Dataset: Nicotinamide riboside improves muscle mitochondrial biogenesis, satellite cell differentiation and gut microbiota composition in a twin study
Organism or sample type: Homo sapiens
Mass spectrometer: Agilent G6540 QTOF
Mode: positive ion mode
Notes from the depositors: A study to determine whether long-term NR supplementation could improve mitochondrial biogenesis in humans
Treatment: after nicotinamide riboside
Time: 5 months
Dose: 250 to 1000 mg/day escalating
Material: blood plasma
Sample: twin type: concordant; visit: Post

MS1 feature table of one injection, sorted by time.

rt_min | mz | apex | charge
2.81 | 336.317 | 8.9e2 | -
2.81 | 157.170 | 3.9e2 | -
2.82 | 243.135 | 6.8e2 | -
2.82 | 391.283 | 6.7e2 | -
2.83 | 382.379 | 8.4e2 | -
2.83 | 887.563 | 7.0e2 | -
2.83 | 428.382 | 6.3e2 | -
2.83 | 164.128 | 6.0e2 | -
2.83 | 422.347 | 5.7e2 | -
2.83 | 145.076 | 3.9e2 | -
2.84 | 909.547 | 2.0e3 | 1
2.84 | 158.117 | 1.5e3 | -
2.84 | 337.143 | 9.8e2 | -
2.84 | 931.529 | 6.2e2 | -
2.84 | 454.374 | 4.3e2 | -
2.84 | 89.060 | 4.2e2 | -
2.84 | 710.207 | 4.2e2 | -
2.84 | 309.296 | 3.7e2 | -
2.85 | 625.519 | 6.1e2 | -
2.85 | 173.128 | 5.4e2 | -
2.85 | 111.091 | 4.5e2 | -
2.85 | 213.141 | 4.1e2 | -
2.86 | 167.073 | 8.5e2 | -
2.86 | 199.131 | 7.1e2 | -
2.86 | 626.521 | 5.0e2 | -
2.86 | 208.133 | 4.4e2 | -
2.87 | 679.512 | 6.3e2 | -
2.87 | 484.411 | 5.1e2 | -
2.87 | 688.522 | 4.6e2 | -
2.87 | 907.530 | 3.8e2 | -
2.88 | 131.162 | 4.5e2 | -
2.88 | 675.679 | 3.8e2 | -
2.89 | 325.203 | 4.4e2 | -
2.90 | 239.146 | 6.9e2 | -
2.90 | 109.076 | 6.2e2 | -
2.90 | 199.179 | 5.4e2 | -
2.90 | 623.503 | 3.8e2 | -
2.91 | 227.175 | 9.6e2 | -
2.91 | 330.100 | 6.3e2 | -
2.91 | 541.450 | 5.8e2 | -
2.91 | 358.092 | 5.8e2 | -
2.91 | 250.178 | 5.3e2 | -
2.91 | 181.169 | 3.7e2 | -
2.92 | 408.330 | 4.8e2 | -
2.92 | 528.431 | 4.2e2 | -
2.92 | 354.340 | 4.2e2 | -
2.92 | 228.231 | 3.8e2 | -
2.93 | 333.300 | 7.7e2 | -
2.93 | 226.177 | 6.4e2 | -
2.93 | 309.298 | 4.1e2 | -
2.94 | 114.065 | 1.2e3 | -
2.94 | 312.326 | 9.1e2 | -
2.94 | 229.198 | 7.3e2 | -
2.94 | 312.159 | 6.4e2 | -
2.94 | 157.133 | 5.5e2 | -
2.94 | 440.381 | 5.0e2 | -
2.94 | 213.195 | 4.9e2 | -
2.94 | 585.475 | 4.8e2 | -
2.94 | 760.577 | 4.8e2 | -
2.94 | 462.324 | 3.8e2 | -
2.94 | 180.104 | 3.7e2 | -
2.95 | 145.133 | 1.4e3 | -
2.95 | 242.223 | 7.0e2 | -
2.95 | 80.948 | 4.7e2 | -
2.96 | 599.503 | 1.9e3 | 1
2.96 | 288.290 | 1.8e3 | -
2.96 | 881.514 | 8.7e2 | 1
2.96 | 316.320 | 6.4e2 | -
2.96 | 223.216 | 4.2e2 | -
2.97 | 513.419 | 7.8e2 | -
2.97 | 629.547 | 5.1e2 | -
2.97 | 325.201 | 4.9e2 | -
2.97 | 251.153 | 4.4e2 | -
2.98 | 453.397 | 7.2e2 | -
2.98 | 322.287 | 4.9e2 | -
2.98 | 148.112 | 4.5e2 | -
2.98 | 645.502 | 4.3e2 | -
2.99 | 351.329 | 7.4e2 | -
2.99 | 224.128 | 6.8e2 | -
2.99 | 184.142 | 4.9e2 | -
2.99 | 193.143 | 4.5e2 | -
2.99 | 665.459 | 4.2e2 | -
2.99 | 344.232 | 3.7e2 | -
3.00 | 337.140 | 7.2e2 | -
3.00 | 231.170 | 7.1e2 | -
3.00 | 283.174 | 5.5e2 | -
3.00 | 710.202 | 5.5e2 | -
3.00 | 196.145 | 4.4e2 | -
3.01 | 195.185 | 4.6e2 | -
3.01 | 520.339 | 4.3e2 | -
3.01 | 59.060 | 4.3e2 | -
3.02 | 664.457 | 1.1e3 | -
3.02 | 210.161 | 7.7e2 | -
3.02 | 337.144 | 7.1e2 | -
3.02 | 195.145 | 5.8e2 | -
3.02 | 702.536 | 5.2e2 | -
3.02 | 136.050 | 4.2e2 | -
3.03 | 336.315 | 9.8e2 | -
3.03 | 187.059 | 6.2e2 | -
3.03 | 171.149 | 4.4e2 | -
3.04 | 282.280 | 9.0e2 | -
3.04 | 359.123 | 7.5e2 | -
3.04 | 181.133 | 5.7e2 | -
3.04 | 156.114 | 5.5e2 | -
3.04 | 498.400 | 4.7e2 | -
3.04 | 472.374 | 3.7e2 | -
3.05 | 923.013 | 7.7e2 | -
3.05 | 760.582 | 4.3e2 | -
3.06 | 158.068 | 6.9e2 | -
3.06 | 628.501 | 6.7e2 | -
3.06 | 266.222 | 6.5e2 | -
3.06 | 454.374 | 5.4e2 | -
3.07 | 244.192 | 1.1e3 | -
3.07 | 168.123 | 7.5e2 | -
3.07 | 242.221 | 6.2e2 | -
3.07 | 237.233 | 5.7e2 | -
3.07 | 782.569 | 4.9e2 | -
3.07 | 344.225 | 4.7e2 | -
3.07 | 111.056 | 4.1e2 | -
3.07 | 885.544 | 4.0e2 | -
3.08 | 150.112 | 1.5e3 | -
3.08 | 243.208 | 5.2e2 | -
3.10 | 603.533 | 5.0e2 | -
3.10 | 365.341 | 3.7e2 | -
3.10 | 675.675 | 3.7e2 | -
3.11 | 226.181 | 6.6e2 | -
3.11 | 557.444 | 5.9e2 | -
3.11 | 364.310 | 5.0e2 | -
3.11 | 223.216 | 4.0e2 | -
3.11 | 153.138 | 3.8e2 | -
3.12 | 227.174 | 1.4e3 | -
3.12 | 707.491 | 7.1e2 | -
3.12 | 396.357 | 4.4e2 | -
3.12 | 601.516 | 4.1e2 | -
3.13 | 86.908 | 1.8e3 | -
3.13 | 469.393 | 6.6e2 | -
3.13 | 119.090 | 5.9e2 | -
3.14 | 195.123 | 1.8e3 | -
3.14 | 556.442 | 1.7e3 | -
3.14 | 322.282 | 7.0e2 | -
3.14 | 257.221 | 6.0e2 | -
3.14 | 410.346 | 4.4e2 | -
3.14 | 90.935 | 4.2e2 | -
3.15 | 125.938 | 1.0e3 | -
3.15 | 425.367 | 8.6e2 | -
3.15 | 391.342 | 7.0e2 | -
3.15 | 298.115 | 5.5e2 | -
3.15 | 289.292 | 5.0e2 | -
3.16 | 266.222 | 7.0e2 | -
3.16 | 158.963 | 5.6e2 | -
3.16 | 114.091 | 4.9e2 | -
3.16 | 358.094 | 4.7e2 | -
3.16 | 398.373 | 4.5e2 | -
3.16 | 142.097 | 4.3e2 | -
3.17 | 319.285 | 5.2e2 | -
3.17 | 440.385 | 4.4e2 | -
3.18 | 428.385 | 5.7e2 | -
3.18 | 346.132 | 3.8e2 | -
3.19 | 644.494 | 6.7e2 | -
3.19 | 333.300 | 6.3e2 | -
3.19 | 352.327 | 5.1e2 | -
3.20 | 239.150 | 8.1e2 | -
3.20 | 363.311 | 8.0e2 | -
3.20 | 496.336 | 4.8e2 | -
3.20 | 131.162 | 4.2e2 | -
3.20 | 391.285 | 4.1e2 | -
3.20 | 257.222 | 3.7e2 | -
3.21 | 300.205 | 4.5e2 | -
3.21 | 206.191 | 4.1e2 | -
3.21 | 243.207 | 4.1e2 | -
3.21 | 280.237 | 3.8e2 | -
3.21 | 394.314 | 3.8e2 | -
3.22 | 226.107 | 7.6e2 | -
3.22 | 406.202 | 4.8e2 | -
3.22 | 347.313 | 4.5e2 | -
3.22 | 454.370 | 4.1e2 | -
3.23 | 60.080 | 7.2e2 | -
3.23 | 336.311 | 6.9e2 | -
3.23 | 203.064 | 6.7e2 | -
3.23 | 378.323 | 5.8e2 | -
3.23 | 155.118 | 4.9e2 | -
3.24 | 513.414 | 4.9e2 | -
3.24 | 575.504 | 4.8e2 | -
3.24 | 601.470 | 4.8e2 | -
3.24 | 256.175 | 4.2e2 | -
3.26 | 422.302 | 9.7e2 | -
3.26 | 112.896 | 8.4e2 | -
3.26 | 153.138 | 4.9e2 | -
3.26 | 199.129 | 4.6e2 | -
3.26 | 262.252 | 4.1e2 | -
3.27 | 358.834 | 1.3e3 | -
3.27 | 701.405 | 1.2e3 | -
3.27 | 526.755 | 1.2e3 | -
3.27 | 189.053 | 9.5e2 | -
3.27 | 442.795 | 5.6e2 | -
3.28 | 230.187 | 7.8e2 | -
3.28 | 266.150 | 7.3e2 | -
3.28 | 466.292 | 6.6e2 | -
3.28 | 694.680 | 4.8e2 | -
3.29 | 376.298 | 1.0e3 | -
